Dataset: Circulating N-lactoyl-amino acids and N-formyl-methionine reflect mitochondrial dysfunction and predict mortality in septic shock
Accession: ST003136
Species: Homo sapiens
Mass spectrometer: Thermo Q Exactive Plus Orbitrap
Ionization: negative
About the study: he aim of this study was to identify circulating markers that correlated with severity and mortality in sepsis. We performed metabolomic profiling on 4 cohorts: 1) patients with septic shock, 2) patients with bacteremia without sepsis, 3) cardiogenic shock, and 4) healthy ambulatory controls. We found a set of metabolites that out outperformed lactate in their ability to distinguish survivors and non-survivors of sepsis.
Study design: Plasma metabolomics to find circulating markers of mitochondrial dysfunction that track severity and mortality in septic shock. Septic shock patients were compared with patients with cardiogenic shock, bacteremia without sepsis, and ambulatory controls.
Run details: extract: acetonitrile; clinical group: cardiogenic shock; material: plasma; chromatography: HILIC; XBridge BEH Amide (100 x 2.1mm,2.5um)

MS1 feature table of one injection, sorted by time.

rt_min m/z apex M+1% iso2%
1.70 397.223 2.6e5 - -
1.70 604.361 2.6e5 - -
1.70 585.331 2.6e5 - -
1.70 585.353 2.4e5 - -
1.70 584.358 1.2e5 - -
1.70 510.253 1.2e5 - -
1.70 150.921 1.1e5 - -
1.70 605.322 1.0e5 - -
1.70 129.040 9.1e4 - -
1.70 110.976 7.7e4 - -
1.70 159.887 4.5e4 - -
1.72 146.966 9.2e5 - -
1.72 561.331 7.5e5 31 -
1.72 563.347 6.3e5 30 -
1.72 449.255 2.8e5 23 -
1.72 583.338 2.5e5 - -
1.72 568.362 2.2e5 - -
1.72 129.006 2.0e5 - -
1.72 650.404 1.0e5 - -
1.72 504.310 8.6e4 - -
1.72 566.346 6.4e4 - -
1.74 524.278 8.7e5 31 -
1.74 480.309 7.0e5 22 -
1.74 556.327 4.8e5 - -
1.74 581.321 3.5e5 - -
1.74 624.388 3.2e5 33 -
1.74 197.155 2.1e5 - -
1.74 526.294 1.0e5 - -
1.74 648.389 8.8e4 - -
1.74 256.628 8.2e4 - -
1.74 512.250 7.3e4 - -
1.76 500.279 9.7e5 33 -
1.76 552.331 3.7e5 31 -
1.76 540.331 2.1e5 - -
1.76 512.269 1.8e5 - -
1.76 242.985 5.5e4 - -
1.78 478.294 4.9e5 30 -
1.78 243.899 2.6e5 - -
1.78 161.914 1.6e5 - -
1.78 245.895 1.3e5 - -
1.78 247.003 8.2e4 - -
1.78 535.315 7.3e4 - -
1.78 212.909 7.3e4 - -
1.78 92.026 5.9e4 - -
1.78 185.890 5.3e4 - -
1.78 555.305 5.2e4 - -
1.78 156.013 4.8e4 - -
1.78 85.066 4.0e4 - -
1.80 476.278 7.8e5 26 -
1.80 263.023 7.3e5 10 -
1.80 169.018 1.4e5 - -
1.80 109.041 1.1e5 - -
1.80 191.056 9.2e4 - -
1.80 214.033 9.0e4 - -
1.80 162.940 8.3e4 - -
1.80 166.015 7.8e4 - -
1.82 452.279 3.2e5 22 -
1.82 157.051 2.9e5 - -
1.82 153.019 2.2e5 - -
1.82 885.550 1.8e5 60 -
1.82 95.025 1.6e5 - -
1.82 411.203 4.1e4 - -
1.82 163.941 3.5e4 - -
1.84 114.020 8.8e5 6 -
1.84 117.030 4.7e5 - -
1.84 243.992 1.4e5 - -
1.84 203.129 1.2e5 - -
1.84 117.071 1.0e5 - -
1.84 526.315 8.3e4 - -
1.84 149.061 8.2e4 - -
1.84 231.089 6.2e4 - -
1.84 500.296 6.1e4 - -
1.84 223.065 5.9e4 - -
1.84 857.519 5.4e4 - -
1.84 169.048 5.0e4 - -
1.84 177.103 4.9e4 - -
1.84 152.011 4.8e4 - -
1.84 460.000 4.5e4 - -
1.84 200.057 4.3e4 - -
1.84 163.034 3.5e4 - -
1.86 394.056 5.3e5 13 -
1.86 134.895 4.8e5 - -
1.86 268.997 2.1e5 - -
1.86 128.035 1.8e5 - -
1.86 136.892 1.3e5 - -
1.86 158.871 1.0e5 - -
1.86 94.995 1.0e5 - -
1.86 160.868 7.7e4 - -
1.86 154.051 6.9e4 - -
1.86 361.071 6.8e4 - -
1.86 211.098 6.2e4 - -
1.86 102.035 5.5e4 - -
1.86 164.018 5.4e4 - -
1.86 861.550 5.1e4 - -
1.86 140.035 4.4e4 - -
1.86 139.076 4.1e4 - -
1.86 138.860 3.5e4 - -
1.88 134.007 6.4e5 8 5
1.88 132.868 5.8e5 - -
1.88 113.097 4.3e5 9 -
1.88 171.103 2.1e5 - -
1.88 136.863 1.8e5 - -
1.88 169.834 1.7e5 - -
1.88 213.044 1.6e5 - -
1.88 331.061 1.6e5 - -
1.88 179.995 9.8e4 - -
1.88 133.992 8.9e4 - -
1.88 111.009 7.9e4 - -
1.88 216.078 5.9e4 - -
1.88 240.036 5.6e4 - -
1.88 223.985 5.5e4 - -
1.88 101.981 5.2e4 - -
1.88 135.895 4.5e4 - -
1.88 265.066 4.2e4 - -
1.88 833.519 4.0e4 - -
1.88 220.976 3.8e4 - -
1.88 205.054 3.7e4 - -
1.90 130.066 1.8e5 - -
1.90 167.837 1.3e5 - -
1.90 115.036 1.2e5 - -
1.90 133.051 9.4e4 - -
1.90 171.832 8.3e4 - -
1.90 197.118 5.5e4 - -
1.90 96.960 5.1e4 - -
1.90 172.088 4.4e4 - -
1.90 439.374 4.1e4 - -
1.90 263.150 4.0e4 - -
1.90 162.020 3.8e4 - -
1.90 287.045 3.6e4 - -
1.92 168.981 4.9e5 - -
1.92 134.865 3.2e5 - -
1.92 221.039 1.9e5 - -
1.92 115.044 1.2e5 - -
1.92 367.037 1.1e5 - -
1.92 397.223 9.4e4 - -
1.92 199.018 7.8e4 - -
1.92 213.017 7.5e4 - -
1.92 369.034 4.7e4 - -
1.92 206.043 4.7e4 - -
1.92 83.037 4.3e4 - -
1.94 222.992 4.7e5 9 -
1.94 283.076 2.3e5 12 -
1.94 197.043 1.3e5 - -
1.94 175.025 9.7e4 - -
1.94 171.056 8.3e4 - -
1.94 173.046 5.0e4 - -
1.94 188.072 4.9e4 - -
1.94 219.024 4.5e4 - -
1.94 150.002 3.8e4 - -
1.96 87.045 5.6e5 - -
1.96 223.055 3.5e5 12 -
1.96 183.066 1.3e5 - -
1.96 176.093 1.0e5 - -
1.96 116.072 8.6e4 - -
1.96 179.071 8.2e4 - -
1.96 160.040 8.1e4 - -
1.96 482.284 3.9e4 - -
1.96 297.134 3.8e4 - -
1.96 166.984 3.5e4 - -
1.98 221.067 8.4e4 - -
1.98 146.082 5.8e4 - -
1.98 329.115 5.5e4 - -
1.98 237.034 5.4e4 - -
1.98 185.082 3.8e4 - -
2.00 242.176 4.6e5 17 -
2.00 214.054 3.8e5 11 -
2.00 298.076 2.1e5 17 -
2.00 227.129 1.6e5 - -
2.00 155.033 6.0e4 - -
2.00 239.050 4.1e4 - -
2.00 291.127 4.1e4 - -
2.00 271.094 3.9e4 - -
2.00 250.109 3.6e4 - -
2.00 143.035 3.5e4 - -
2.02 179.035 4.7e5 11 -
2.02 178.815 3.7e5 - -
2.02 125.036 2.8e5 - -
2.02 200.129 2.5e5 10 -
2.02 176.817 2.2e5 - -
2.02 127.076 2.1e5 - -
2.02 147.045 2.0e5 - -
2.02 180.813 1.5e5 - -
2.02 163.051 1.4e5 - -
2.02 115.036 1.3e5 - -
2.02 204.124 6.6e4 - -
2.02 244.028 6.6e4 - -
2.02 215.093 5.4e4 - -
2.02 123.056 4.6e4 - -
2.02 239.093 4.6e4 - -
2.02 345.156 4.3e4 - -
2.02 134.047 4.1e4 - -
2.02 117.929 3.8e4 - -
2.02 142.087 3.7e4 - -
2.04 198.041 2.2e5 - -
2.04 116.080 1.4e5 - -
2.04 259.731 1.4e5 - -
2.04 257.734 1.4e5 - -
2.04 410.987 7.3e4 - -
2.04 610.373 5.5e4 - -
2.04 190.051 4.3e4 - -
2.04 243.135 3.6e4 - -
2.04 132.997 3.6e4 - -
2.06 222.765 6.1e5 - -
2.06 224.763 4.3e5 - -
2.06 220.767 2.5e5 - -
2.06 226.761 1.1e5 - -
2.06 163.897 6.1e4 - -
2.06 295.978 4.9e4 - -
2.06 207.103 3.5e4 - -
2.08 169.850 7.0e5 - -
2.08 303.681 2.9e5 - -
2.08 305.679 1.5e5 - -
2.08 331.130 1.4e5 - -
2.08 299.685 7.1e4 - -
2.08 293.981 5.1e4 - -
2.08 120.909 4.7e4 - -
2.08 857.519 4.2e4 - -
2.10 201.078 5.5e5 11 -
2.10 337.004 3.8e5 11 103
2.10 189.004 2.9e5 - -
2.10 248.768 2.5e5 - -
2.10 127.040 2.5e5 - -
2.10 301.683 2.5e5 - -
2.10 171.848 2.1e5 - -
2.10 378.002 1.5e5 - -
2.10 380.000 1.4e5 - -
2.10 224.963 1.2e5 - -
2.10 268.930 9.5e4 - -
2.10 246.770 9.4e4 - -
2.10 114.986 8.0e4 - -
2.10 317.099 7.2e4 - -
2.10 243.765 7.1e4 - -
2.10 561.207 6.1e4 - -
2.10 529.180 5.6e4 - -
2.10 296.688 5.3e4 - -
2.10 331.655 5.2e4 - -
2.10 252.764 5.1e4 - -
2.10 563.205 4.3e4 - -
2.10 362.982 3.9e4 - -
2.10 255.965 3.6e4 - -
2.12 182.825 4.8e5 - -
2.12 184.823 2.2e5 - -
2.12 186.077 1.4e5 - -
2.12 226.961 1.2e5 - -
2.12 375.605 1.2e5 - -
2.12 160.106 9.8e4 - -
2.12 78.921 7.5e4 - -
2.12 162.841 7.0e4 - -
2.12 270.928 6.9e4 - -
2.12 158.845 6.7e4 - -
2.12 413.054 6.1e4 - -
2.12 298.687 5.9e4 - -
2.12 205.901 5.9e4 - -
2.12 218.896 5.4e4 - -
2.12 80.941 5.3e4 - -
2.12 391.286 4.6e4 - -
2.14 115.004 5.3e5 - -
2.14 574.252 2.6e5 29 -
2.14 180.827 2.4e5 - -
2.14 250.766 1.9e5 - -
2.14 117.019 1.8e5 - -
2.14 179.844 1.6e5 - -
2.14 160.843 1.5e5 - -
2.14 161.009 1.1e5 - -
2.14 176.850 7.0e4 - -
2.14 411.056 6.4e4 - -
2.14 226.956 5.6e4 - -
2.14 861.549 5.4e4 - -
2.14 228.954 5.2e4 - -
2.14 531.178 5.1e4 - -
2.14 179.093 5.0e4 - -
2.14 479.147 4.7e4 - -
2.16 167.852 4.9e5 - -
2.16 181.842 1.5e5 - -
2.16 377.603 8.9e4 - -
2.16 152.044 7.5e4 - -
2.16 600.247 6.4e4 - -
2.16 136.077 5.4e4 - -
2.16 257.078 5.2e4 - -
2.16 604.282 4.9e4 - -
2.16 78.942 4.6e4 - -
2.16 207.066 4.5e4 - -
2.16 477.149 3.6e4 - -
2.18 100.004 7.2e5 - -
2.18 373.607 9.6e4 - -
2.18 118.911 4.7e4 - -
2.18 207.051 4.7e4 - -
2.18 602.263 4.6e4 - -
2.18 151.044 4.2e4 - -
2.20 230.977 6.9e5 9 108
2.20 576.250 2.5e5 25 -
2.20 209.082 1.4e5 - -
2.20 390.980 1.0e5 - -
2.20 598.251 8.2e4 - -
2.20 579.250 7.3e4 - -
2.20 833.519 5.8e4 - -
2.20 350.151 4.0e4 - -
2.22 147.066 1.9e5 - -
2.22 122.033 1.2e5 - -
2.22 388.981 1.0e5 - -
2.22 105.038 8.4e4 - -
2.22 132.067 6.4e4 - -
2.22 199.134 6.4e4 - -
2.22 600.269 5.6e4 - -
2.22 262.070 5.5e4 - -
2.22 370.135 5.2e4 - -
2.22 253.615 4.5e4 - -
2.22 390.997 4.4e4 - -
2.22 392.995 4.2e4 - -
2.24 580.363 1.0e6 32 -
2.24 582.378 8.4e5 30 5
2.24 537.331 7.7e5 30 6
2.24 579.350 4.2e5 - -
2.24 602.347 3.6e5 - -
2.24 197.057 2.2e5 - -
2.24 449.255 1.8e5 - -
2.24 565.363 1.2e5 32 -
2.24 510.253 1.0e5 32 -
2.24 253.083 9.5e4 - -
2.24 287.104 9.1e4 - -
2.24 179.046 5.7e4 - -
2.24 152.048 5.5e4 - -
2.24 255.621 5.0e4 - -
2.24 311.223 3.8e4 - -
2.24 535.315 3.5e4 - -
2.24 295.954 3.5e4 - -
2.26 111.020 5.1e5 5 -
2.26 561.331 2.3e5 31 -
2.26 563.347 1.8e5 - -
2.26 552.331 1.7e5 - -
2.26 279.035 9.8e4 - -
2.26 481.313 7.9e4 - -
2.26 161.028 7.9e4 - -
2.26 218.046 5.7e4 - -
2.26 557.355 5.5e4 - -
2.26 135.895 4.3e4 - -
2.26 102.056 3.9e4 - -
2.26 158.090 3.8e4 - -
2.26 526.293 3.7e4 - -
2.28 91.056 3.8e5 - -
2.28 145.087 2.6e5 10 -
2.28 115.015 1.9e5 - -
2.28 167.083 1.5e5 - -
2.28 106.044 1.4e5 - -
2.28 140.986 1.2e5 - -
2.28 281.033 9.5e4 - -
2.28 187.028 9.1e4 - -
2.28 204.818 5.0e4 - -
2.28 106.047 3.7e4 - -
2.30 73.030 6.8e5 - -
2.30 135.045 5.4e5 10 -
2.30 124.040 2.0e5 - -
2.30 178.815 1.8e5 - -
2.30 540.331 1.3e5 32 -
2.30 257.042 9.5e4 - -
2.30 139.051 9.0e4 - -
2.30 180.813 8.7e4 - -
2.30 582.341 7.9e4 - -
2.30 183.027 7.2e4 - -
2.30 195.139 4.6e4 - -
2.30 226.062 4.4e4 - -
2.32 199.109 1.0e6 9 -
2.32 500.279 4.0e5 33 -
2.32 524.278 3.1e5 33 -
2.32 556.352 2.8e5 - -
2.32 557.328 1.2e5 37 -
2.32 176.817 1.1e5 - -
2.32 530.302 1.1e5 - -
2.32 198.114 9.4e4 - -
2.32 596.357 8.9e4 - -
2.32 239.078 5.1e4 - -
2.32 143.046 4.5e4 - -
2.32 217.048 4.5e4 - -
2.32 230.023 4.1e4 - -
2.32 158.871 3.9e4 - -
2.32 181.016 3.8e4 - -
2.32 194.997 3.7e4 - -
2.32 699.399 3.7e4 - -
2.34 580.326 1.1e5 - -
2.34 174.044 9.9e4 - -
2.34 195.042 9.5e4 - -
2.34 689.379 5.4e4 - -
2.34 197.082 5.2e4 - -
2.34 301.141 4.7e4 - -
2.34 94.038 4.6e4 - -
2.34 245.114 4.5e4 - -
2.34 504.308 4.0e4 - -
2.34 92.059 3.9e4 - -
2.36 389.100 8.2e5 19 -
2.36 259.130 3.0e5 - -
2.36 480.309 2.6e5 - -
2.36 235.086 1.5e5 - -
2.36 125.900 1.1e5 - -
2.36 194.058 1.0e5 - -
2.36 152.012 7.4e4 - -
2.36 242.115 5.2e4 - -
2.36 237.083 5.0e4 - -
2.36 237.124 4.1e4 - -
2.38 196.050 2.4e5 - -
2.38 194.053 1.7e5 - -
